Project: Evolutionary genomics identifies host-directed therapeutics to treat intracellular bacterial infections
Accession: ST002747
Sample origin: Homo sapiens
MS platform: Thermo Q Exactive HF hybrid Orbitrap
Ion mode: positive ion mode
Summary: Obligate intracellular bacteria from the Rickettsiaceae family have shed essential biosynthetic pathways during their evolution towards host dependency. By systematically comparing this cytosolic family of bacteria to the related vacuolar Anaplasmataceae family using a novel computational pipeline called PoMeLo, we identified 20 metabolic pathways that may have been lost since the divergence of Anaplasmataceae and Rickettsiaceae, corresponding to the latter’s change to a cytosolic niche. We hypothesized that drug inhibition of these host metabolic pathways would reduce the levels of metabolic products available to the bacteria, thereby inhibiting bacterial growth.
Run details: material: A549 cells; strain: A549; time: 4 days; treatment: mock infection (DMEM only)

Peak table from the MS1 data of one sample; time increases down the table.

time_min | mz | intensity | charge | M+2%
4.34 | 678.187 | 2.1e6 | - | -
4.34 | 701.215 | 1.9e6 | - | -
4.34 | 678.811 | 1.5e6 | - | -
4.34 | 779.629 | 1.1e6 | - | -
4.35 | 750.564 | 1.0e7 | 1 | 12
4.35 | 1402.113 | 6.7e6 | 1 | 40
4.35 | 722.540 | 1.3e6 | - | -
4.35 | 692.513 | 1.0e6 | - | -
4.35 | 723.541 | 1.1e7 | 1 | -
4.35 | 736.558 | 4.6e6 | - | -
4.35 | 758.497 | 2.2e6 | 1 | -
4.35 | 701.881 | 1.4e6 | - | -
4.35 | 1456.094 | 1.4e6 | - | -
4.35 | 765.612 | 1.3e6 | - | -
4.35 | 1395.025 | 1.2e6 | 1 | -
4.35 | 436.254 | 1.1e6 | - | -
4.35 | 677.521 | 8.7e5 | - | -
4.36 | 927.577 | 2.5e6 | - | -
4.37 | 808.512 | 2.0e6 | - | -
4.37 | 824.579 | 1.3e6 | - | -
4.37 | 801.648 | 1.3e6 | - | -
4.37 | 1474.082 | 9.1e5 | - | -
4.37 | 650.511 | 4.7e6 | 1 | -
4.37 | 1482.048 | 1.7e6 | 1 | 74
4.38 | 926.574 | 4.2e6 | - | -
4.38 | 429.372 | 3.6e6 | - | -
4.38 | 802.594 | 3.5e6 | 1 | -
4.38 | 809.516 | 2.6e6 | 1 | -
4.39 | 814.558 | 4.4e6 | 1 | -
4.39 | 1382.021 | 4.3e6 | 1 | 38
4.39 | 1405.073 | 3.9e6 | 1 | -
4.39 | 337.273 | 3.2e6 | 1 | -
4.39 | 348.201 | 1.8e6 | - | -
4.39 | 776.517 | 1.5e6 | 1 | -
4.39 | 817.578 | 8.4e5 | - | -
4.39 | 795.512 | 8.1e5 | - | -
4.40 | 826.543 | 6.5e6 | 1 | -
4.40 | 748.556 | 2.0e6 | - | -
4.40 | 797.533 | 9.2e5 | - | -
4.40 | 1458.052 | 1.0e7 | - | -
4.40 | 1432.035 | 5.7e6 | 1 | -
4.40 | 1508.068 | 5.5e6 | - | -
4.40 | 773.532 | 5.0e6 | 1 | -
4.40 | 1477.047 | 4.1e6 | 1 | 48
4.40 | 830.628 | 1.2e6 | - | -
4.41 | 1420.034 | 2.8e6 | 1 | 30
4.41 | 791.626 | 2.1e6 | - | -
4.41 | 340.293 | 1.0e6 | - | -
4.42 | 738.544 | 1.1e6 | - | -
4.42 | 352.003 | 1.1e6 | - | -
4.42 | 764.578 | 9.0e5 | - | -
4.43 | 704.861 | 5.1e6 | - | -
4.43 | 704.162 | 2.2e6 | 1 | -
4.43 | 1409.143 | 1.2e6 | - | -
4.43 | 352.254 | 9.5e5 | - | -
4.43 | 1558.081 | 8.9e5 | - | -
4.43 | 599.504 | 8.4e6 | 1 | -
4.43 | 835.533 | 7.1e6 | 1 | 17
4.43 | 1509.071 | 5.0e6 | - | -
4.43 | 1539.046 | 4.9e6 | 1 | 35
4.43 | 1563.047 | 4.6e6 | 1 | -
4.43 | 834.528 | 2.9e6 | - | -
4.43 | 704.200 | 2.8e6 | - | -
4.43 | 805.644 | 2.5e6 | - | -
4.43 | 431.352 | 2.0e6 | - | -
4.43 | 1407.081 | 2.0e6 | - | -
4.43 | 715.512 | 1.3e6 | 2 | -
4.44 | 762.573 | 6.2e6 | 1 | -
4.44 | 859.533 | 6.0e6 | 1 | -
4.44 | 1438.008 | 3.0e6 | - | -
4.44 | 1381.071 | 1.5e6 | - | -
4.45 | 808.571 | 2.8e6 | - | -
4.45 | 734.572 | 2.5e6 | - | -
4.45 | 742.537 | 1.1e7 | 1 | 20
4.45 | 648.497 | 9.7e5 | - | -
4.46 | 594.485 | 6.0e6 | 1 | -
4.46 | 676.525 | 6.0e6 | - | -
4.46 | 714.543 | 4.7e6 | - | -
4.46 | 622.479 | 1.9e6 | - | -
4.47 | 1459.056 | 1.0e7 | - | -
4.47 | 792.555 | 1.8e6 | - | -
4.47 | 727.576 | 1.5e6 | - | -
4.48 | 842.582 | 1.8e6 | - | -
4.48 | 885.548 | 1.1e7 | - | -
4.48 | 764.556 | 2.9e6 | - | -
4.48 | 1431.087 | 2.1e6 | - | -
4.48 | 1528.067 | 2.0e6 | - | -
4.48 | 427.434 | 2.0e6 | - | -
4.49 | 703.445 | 3.3e6 | - | -
4.49 | 726.541 | 2.0e6 | - | -
4.50 | 1589.063 | 6.3e6 | 1 | 46
4.50 | 1535.086 | 1.6e6 | - | -
4.50 | 358.508 | 1.3e6 | - | -
4.50 | 840.573 | 9.3e6 | - | -
4.50 | 704.580 | 7.2e6 | - | -
4.50 | 784.512 | 7.0e6 | 1 | -
4.50 | 704.429 | 3.6e6 | - | -
4.50 | 704.849 | 3.5e6 | - | -
4.50 | 1566.066 | 2.2e6 | - | -
4.50 | 704.636 | 2.1e6 | - | -
4.50 | 732.583 | 1.9e6 | - | -
4.50 | 1527.059 | 1.8e6 | - | -
4.51 | 886.552 | 6.0e6 | - | -
4.51 | 426.430 | 5.7e6 | - | -
4.51 | 705.597 | 4.6e6 | - | -
4.51 | 1465.026 | 3.8e6 | - | -
4.51 | 1412.049 | 3.2e6 | - | -
4.51 | 672.540 | 1.5e6 | - | -
4.51 | 1503.058 | 1.4e6 | 1 | -
4.52 | 738.528 | 3.3e6 | - | -
4.53 | 841.578 | 6.7e6 | - | -
4.53 | 1393.073 | 5.3e6 | 1 | 31
4.53 | 1439.011 | 3.2e6 | - | -
4.53 | 1484.067 | 9.1e6 | 1 | -
4.53 | 549.487 | 4.3e6 | - | -
4.53 | 1464.017 | 3.5e6 | - | -
4.54 | 676.526 | 8.2e6 | 1 | -
4.54 | 816.575 | 7.9e6 | 1 | -
4.56 | 762.513 | 7.9e6 | 1 | -
4.56 | 1565.057 | 2.6e6 | - | -
4.56 | 1466.032 | 2.3e6 | - | -
4.56 | 1529.075 | 2.0e6 | - | -
4.56 | 1419.088 | 9.3e6 | 1 | 43
4.56 | 864.562 | 2.4e6 | - | -
4.57 | 730.884 | 5.2e6 | - | -
4.57 | 663.479 | 3.6e6 | - | -
4.57 | 1493.045 | 2.1e6 | - | -
4.57 | 1483.050 | 1.2e6 | - | -
4.58 | 788.591 | 3.4e6 | 1 | -
4.58 | 809.573 | 2.8e6 | - | -
4.58 | 817.642 | 2.4e6 | 1 | -
4.58 | 365.261 | 1.6e6 | - | -
4.58 | 810.528 | 1.0e7 | 1 | -
4.58 | 721.586 | 3.8e6 | 1 | -
4.58 | 732.665 | 2.7e6 | - | -
4.58 | 730.835 | 1.6e6 | - | -
4.58 | 725.053 | 1.5e6 | - | -
4.59 | 1490.037 | 7.3e6 | 1 | 46
4.59 | 730.900 | 6.0e6 | 1 | -
4.59 | 730.195 | 4.8e6 | 1 | -
4.59 | 729.401 | 4.6e6 | - | -
4.59 | 831.658 | 2.9e6 | - | -
4.59 | 730.226 | 2.6e6 | - | -
4.59 | 1592.080 | 2.4e6 | - | -
4.59 | 1472.068 | 2.3e6 | 1 | -
4.59 | 1477.044 | 1.9e6 | - | -
4.59 | 365.023 | 1.7e6 | - | -
4.59 | 365.011 | 1.5e6 | - | -
4.59 | 774.572 | 1.5e6 | - | -
4.60 | 662.511 | 3.4e6 | - | -
4.60 | 748.514 | 2.6e6 | - | -
4.60 | 348.201 | 1.8e6 | - | -
4.61 | 531.408 | 3.1e6 | - | -
4.61 | 792.554 | 2.6e6 | - | -
4.61 | 712.491 | 8.1e6 | 1 | -
4.61 | 890.575 | 4.1e6 | 1 | -
4.61 | 739.375 | 1.8e6 | - | -
4.61 | 626.522 | 1.7e6 | - | -
4.61 | 1560.101 | 1.6e6 | - | -
4.61 | 613.519 | 1.0e6 | - | -
4.62 | 1422.053 | 6.8e6 | 1 | 46
4.62 | 764.544 | 5.1e6 | 1 | -
4.62 | 1340.896 | 3.9e6 | 2 | -
4.63 | 1409.041 | 1.7e6 | - | -
4.63 | 873.549 | 1.2e6 | - | -
4.64 | 636.496 | 1.8e6 | - | -
4.64 | 742.031 | 1.4e6 | - | -
4.65 | 736.584 | 8.2e6 | 1 | -
4.65 | 1418.020 | 7.1e6 | 1 | 36
4.65 | 662.475 | 7.0e6 | - | -
4.65 | 866.589 | 5.0e6 | 1 | -
4.65 | 715.575 | 4.0e6 | 1 | -
4.65 | 842.590 | 3.0e6 | 1 | -
4.65 | 1516.056 | 2.4e6 | 1 | -
4.65 | 547.472 | 2.0e6 | - | -
4.65 | 1445.044 | 2.0e6 | - | -
4.65 | 832.659 | 1.9e6 | - | -
4.65 | 810.600 | 1.7e6 | 1 | -
4.65 | 363.289 | 1.3e6 | - | -
4.66 | 690.497 | 3.5e6 | - | -
4.66 | 705.581 | 3.1e6 | - | -
4.66 | 731.176 | 2.0e6 | - | -
4.66 | 392.227 | 1.6e6 | - | -
4.66 | 719.571 | 6.4e6 | 1 | -
4.66 | 749.532 | 4.1e6 | 1 | -
4.66 | 1464.080 | 3.3e6 | - | -
4.66 | 1479.059 | 2.9e6 | 1 | -
4.66 | 1530.081 | 1.1e6 | - | -
4.67 | 1489.094 | 8.6e6 | - | -
4.67 | 731.661 | 5.7e6 | - | -
4.67 | 1518.062 | 1.6e6 | - | -
4.67 | 819.573 | 1.5e6 | - | -
4.68 | 730.911 | 3.8e6 | 1 | -
4.68 | 1394.058 | 3.1e6 | 1 | -
4.68 | 313.273 | 2.7e6 | - | -
4.68 | 731.642 | 2.6e6 | - | -
4.68 | 1433.102 | 1.3e6 | - | -
4.69 | 852.559 | 1.0e7 | 1 | -
4.69 | 1536.100 | 9.3e6 | 1 | -
4.69 | 1469.040 | 7.0e6 | 1 | -
4.69 | 1468.036 | 4.8e6 | - | -
4.69 | 1498.084 | 2.7e6 | 1 | -
4.69 | 1421.077 | 2.0e6 | - | -
4.69 | 1566.068 | 1.3e6 | - | -
4.70 | 787.531 | 6.3e6 | 1 | 28
4.70 | 1494.061 | 3.5e6 | 1 | 51
4.70 | 818.570 | 3.0e6 | - | -
4.70 | 836.539 | 2.0e6 | - | -
4.70 | 1543.080 | 1.1e6 | 1 | -
4.71 | 790.573 | 7.7e6 | 1 | -
4.71 | 928.590 | 4.6e6 | - | -
4.71 | 720.497 | 1.9e6 | - | -
4.71 | 845.553 | 1.8e6 | - | -
4.71 | 762.600 | 1.5e6 | - | -
4.71 | 1437.071 | 1.3e6 | - | -
4.71 | 818.647 | 1.2e6 | - | -
4.71 | 756.922 | 2.2e6 | - | -
4.71 | 756.169 | 2.0e6 | - | -
4.71 | 1507.083 | 1.9e6 | - | -
4.71 | 857.674 | 1.1e6 | - | -
4.72 | 748.512 | 5.3e6 | - | -
4.72 | 1525.103 | 2.1e6 | - | -
4.72 | 774.565 | 1.5e6 | - | -
4.73 | 809.576 | 6.0e6 | - | -
4.73 | 814.607 | 3.0e6 | 1 | -
4.73 | 756.945 | 2.1e6 | - | -
4.74 | 1562.115 | 5.5e6 | 1 | -
4.74 | 778.534 | 5.1e6 | 1 | -
4.74 | 1444.039 | 4.3e6 | 1 | -
4.74 | 1505.076 | 3.2e6 | 1 | -
4.74 | 628.537 | 2.7e6 | - | -
4.74 | 748.548 | 1.4e6 | - | -
4.74 | 540.498 | 1.0e6 | - | -
4.74 | 756.180 | 2.5e6 | 1 | -
4.74 | 728.522 | 1.7e6 | - | -
4.74 | 907.599 | 8.8e5 | - | -
4.75 | 1531.093 | 6.3e6 | 1 | 52
4.75 | 678.542 | 5.3e6 | 1 | -
4.75 | 712.527 | 2.5e6 | - | -
4.75 | 749.516 | 2.0e6 | - | -
4.75 | 1041.705 | 1.7e6 | 1 | -
4.75 | 888.560 | 1.1e6 | - | -
4.76 | 1024.677 | 9.7e6 | 1 | 21
4.76 | 871.569 | 3.3e6 | 1 | -
4.76 | 916.590 | 2.4e6 | - | -
4.76 | 889.600 | 2.1e6 | - | -
4.76 | 757.733 | 1.6e6 | - | -
4.76 | 755.359 | 1.6e6 | - | -
4.76 | 730.477 | 1.6e6 | - | -
4.76 | 1557.106 | 1.2e6 | 1 | -
4.77 | 834.588 | 5.2e6 | 1 | -
4.77 | 906.598 | 4.7e6 | - | -
4.77 | 1420.073 | 2.3e6 | - | -
4.77 | 611.540 | 1.5e6 | - | -
4.77 | 797.530 | 1.4e6 | - | -
4.77 | 1588.127 | 1.0e6 | - | -
4.77 | 691.575 | 4.2e6 | 1 | -
4.77 | 301.798 | 2.4e6 | - | -
4.77 | 798.527 | 1.5e6 | - | -
4.78 | 764.558 | 8.4e6 | - | -
4.78 | 728.559 | 2.9e6 | 1 | -
4.78 | 882.599 | 2.4e6 | - | -
4.78 | 888.598 | 1.9e6 | - | -
4.78 | 838.631 | 1.5e6 | - | -
4.79 | 570.547 | 5.6e6 | 1 | -
4.79 | 662.511 | 4.6e6 | 1 | -
4.79 | 774.528 | 3.5e6 | - | -
4.79 | 1526.111 | 2.4e6 | - | -
4.79 | 676.527 | 2.4e6 | - | -
4.79 | 1493.076 | 2.1e6 | - | -
4.79 | 747.516 | 2.0e6 | - | -
4.79 | 1408.072 | 1.8e6 | - | -
4.79 | 708.496 | 1.6e6 | - | -
4.79 | 1519.091 | 1.4e6 | 1 | -
4.79 | 1522.105 | 1.2e6 | - | -
4.79 | 436.254 | 9.5e5 | - | -
4.79 | 1500.100 | 1.1e7 | 1 | 46
4.79 | 1437.069 | 2.6e6 | - | -
4.79 | 1524.101 | 2.2e6 | - | -
4.79 | 1496.090 | 1.5e6 | - | -
4.79 | 715.576 | 9.7e5 | - | -
4.80 | 1538.111 | 7.1e6 | 1 | 51
4.80 | 759.590 | 6.5e6 | 1 | 23
4.80 | 734.570 | 3.0e6 | 1 | -
4.80 | 1471.083 | 2.0e6 | - | -
4.80 | 1464.089 | 1.6e6 | - | -
4.80 | 1589.132 | 1.4e6 | - | -
4.80 | 830.589 | 1.4e6 | - | -
4.80 | 1550.116 | 1.3e6 | - | -
4.80 | 1451.082 | 1.3e6 | - | -
4.80 | 883.530 | 1.0e6 | - | -
4.81 | 856.585 | 4.7e6 | 1 | -
4.81 | 1446.089 | 3.9e6 | - | -
4.81 | 1472.101 | 3.6e6 | 1 | -
4.81 | 746.512 | 3.0e6 | - | -
4.81 | 1527.116 | 1.9e6 | - | -
4.81 | 365.305 | 1.3e6 | - | -
4.81 | 812.542 | 5.6e6 | 1 | -
4.81 | 818.589 | 5.4e6 | - | -
4.81 | 736.584 | 2.9e6 | - | -
4.82 | 1421.105 | 9.7e6 | 1 | 53
4.82 | 725.554 | 4.9e6 | 1 | -
4.82 | 690.578 | 1.5e6 | - | -
4.84 | 1564.119 | 9.5e6 | 1 | 50
4.84 | 1419.123 | 4.9e6 | - | -
4.84 | 819.593 | 3.0e6 | - | -
4.84 | 703.915 | 1.0e7 | 1 | -
4.84 | 1393.113 | 6.7e6 | 1 | 49
4.84 | 703.252 | 5.4e6 | - | -
4.84 | 928.591 | 5.3e6 | 1 | -
4.84 | 703.215 | 3.8e6 | - | -
4.84 | 698.391 | 2.6e6 | - | -
4.84 | 708.817 | 2.3e6 | - | -
4.84 | 603.526 | 1.9e6 | - | -
4.84 | 351.529 | 1.6e6 | - | -
4.84 | 351.540 | 1.5e6 | - | -
4.84 | 351.781 | 1.2e6 | - | -
4.85 | 703.894 | 5.7e6 | - | -
4.85 | 703.873 | 3.8e6 | - | -
4.85 | 768.582 | 2.1e6 | - | -
4.85 | 703.291 | 1.9e6 | - | -
4.86 | 703.237 | 9.0e6 | 1 | -
4.86 | 720.517 | 3.2e6 | - | -
4.87 | 703.688 | 4.3e6 | - | -
4.87 | 1467.097 | 3.8e6 | 1 | -
4.88 | 1485.136 | 1.1e7 | 1 | 60
4.88 | 1509.136 | 1.0e7 | 1 | 64
4.88 | 702.499 | 6.8e6 | - | -
4.88 | 1590.132 | 6.2e6 | 1 | -
4.88 | 1420.129 | 4.0e6 | - | -
4.88 | 1469.137 | 1.9e6 | - | -
4.88 | 1526.114 | 1.8e6 | 1 | -
4.89 | 688.527 | 1.1e7 | - | -
4.89 | 696.497 | 2.9e6 | - | -
4.90 | 301.787 | 4.9e6 | - | -
4.90 | 1562.115 | 3.2e6 | 1 | -
4.91 | 862.624 | 3.7e6 | - | -
4.91 | 676.528 | 3.1e6 | - | -
4.91 | 930.604 | 2.5e6 | - | -
4.91 | 577.519 | 7.9e6 | 1 | -
4.91 | 707.612 | 6.8e6 | 1 | -
4.91 | 1470.072 | 4.6e6 | - | -
4.91 | 664.491 | 3.7e6 | - | -
4.91 | 807.659 | 2.8e6 | - | -
4.91 | 889.569 | 2.6e6 | - | -
4.91 | 813.546 | 2.0e6 | - | -
4.92 | 719.539 | 9.5e6 | 1 | -
4.92 | 706.444 | 6.0e6 | - | -
4.92 | 1543.077 | 5.9e6 | 1 | 26
4.92 | 707.885 | 3.2e6 | - | -
4.92 | 1593.096 | 2.5e6 | - | -
4.93 | 705.454 | 3.7e6 | - | -
4.94 | 728.520 | 8.3e6 | 1 | -
4.94 | 353.010 | 2.7e6 | - | -
4.94 | 353.261 | 2.5e6 | - | -
4.94 | 778.572 | 2.3e6 | - | -
4.94 | 353.273 | 1.9e6 | - | -
4.94 | 706.884 | 7.5e6 | - | -
4.94 | 706.211 | 5.8e6 | - | -
4.94 | 1496.103 | 5.0e6 | 1 | -
4.94 | 1472.099 | 4.4e6 | 1 | -
4.94 | 1420.066 | 3.9e6 | 1 | -
4.94 | 1436.068 | 3.8e6 | - | -
4.94 | 1384.074 | 3.3e6 | - | -
4.94 | 1446.078 | 2.8e6 | 1 | -
4.94 | 353.022 | 2.2e6 | - | -
4.94 | 1523.118 | 1.5e6 | - | -
4.95 | 764.592 | 9.5e6 | 1 | -
4.95 | 1476.101 | 8.7e6 | 1 | -
4.95 | 1396.073 | 7.1e6 | - | -
4.95 | 728.558 | 3.9e6 | - | -
4.95 | 1435.114 | 2.8e6 | - | -
4.96 | 820.584 | 4.1e6 | - | -
4.96 | 776.582 | 4.0e6 | - | -
4.96 | 740.521 | 3.8e6 | - | -
4.96 | 858.599 | 3.5e6 | - | -
4.96 | 722.510 | 5.8e6 | 1 | -
4.97 | 369.351 | 4.3e6 | - | -
4.98 | 301.790 | 1.0e7 | - | -
4.98 | 1411.092 | 3.0e6 | - | -
4.98 | 604.537 | 2.1e6 | - | -
4.98 | 1564.132 | 8.0e6 | 1 | 58
4.98 | 733.678 | 7.5e6 | 1 | -
4.98 | 732.172 | 5.7e6 | 2 | -
4.98 | 1478.105 | 4.2e6 | - | -
4.98 | 754.574 | 2.6e6 | - | -
4.99 | 790.608 | 6.0e6 | 1 | -
4.99 | 731.410 | 5.1e6 | - | -
4.99 | 1502.118 | 4.9e6 | 1 | -
4.99 | 727.014 | 2.0e6 | - | -
5.00 | 1474.117 | 5.2e6 | 1 | -
5.00 | 366.032 | 4.1e6 | - | -
5.00 | 1448.104 | 9.6e6 | 1 | -
5.00 | 888.570 | 9.3e6 | 1 | -
5.00 | 366.018 | 5.2e6 | 2 | -
5.00 | 366.268 | 4.7e6 | - | -
5.00 | 366.282 | 3.6e6 | - | -
5.00 | 1467.001 | 2.2e6 | - | -
5.01 | 754.534 | 4.8e6 | - | -
5.02 | 628.538 | 7.1e6 | - | -
